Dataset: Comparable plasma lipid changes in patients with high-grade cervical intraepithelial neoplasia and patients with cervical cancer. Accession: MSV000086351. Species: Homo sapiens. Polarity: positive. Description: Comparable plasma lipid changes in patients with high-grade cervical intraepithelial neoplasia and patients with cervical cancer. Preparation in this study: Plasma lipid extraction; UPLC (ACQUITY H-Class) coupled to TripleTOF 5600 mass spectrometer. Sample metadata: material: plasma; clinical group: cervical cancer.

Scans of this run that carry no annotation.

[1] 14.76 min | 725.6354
pk 370.3611 13
pk 725.6268 74
pk 725.6382 100

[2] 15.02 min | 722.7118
pk 59.0679 14
pk 722.7098 100

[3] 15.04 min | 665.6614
pk 647.6179 22
pk 647.6323 71
pk 647.6539 78
pk 647.6826 43
pk 665.6622 100

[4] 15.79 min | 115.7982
pk 72.0823 6
pk 74.0995 100

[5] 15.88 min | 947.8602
pk 920.8344 12
pk 947.8519 100
pk 947.8737 100

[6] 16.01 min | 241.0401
pk 122.9690 13
pk 139.9955 17
pk 163.9922 25
pk 163.9976 25
pk 180.9750 13
pk 181.0187 100
pk 181.0225 96
pk 182.9934 21
pk 241.0382 50

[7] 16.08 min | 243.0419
pk 113.0561 10
pk 141.9920 20
pk 165.9922 10
pk 165.9977 15
pk 181.0226 10
pk 183.0164 55
pk 183.0222 100
pk 183.0279 30
pk 184.9886 25
pk 243.0429 60

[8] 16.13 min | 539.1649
pk 522.1594 23
pk 539.1616 100

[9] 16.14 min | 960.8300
pk 960.7076 11
pk 960.7382 18
pk 960.7601 35
pk 960.7776 44
pk 960.7864 100
pk 960.8083 74
pk 960.8302 96
pk 960.8433 84
pk 960.8652 38
pk 960.8871 29
pk 960.9047 26
pk 960.9309 11
pk 960.9703 11

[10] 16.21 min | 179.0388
pk 120.9703 53
pk 120.9781 53
pk 120.9890 31
pk 137.9934 23
pk 138.0000 100
pk 161.9973 38

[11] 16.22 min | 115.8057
pk 72.0836 6
pk 74.0996 100

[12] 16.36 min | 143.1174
pk 53.0403 4
pk 59.0612 12
pk 84.0773 12
pk 84.0799 12
pk 84.0838 20
pk 101.1038 8
pk 101.1080 16
pk 143.1152 100
pk 143.1202 68
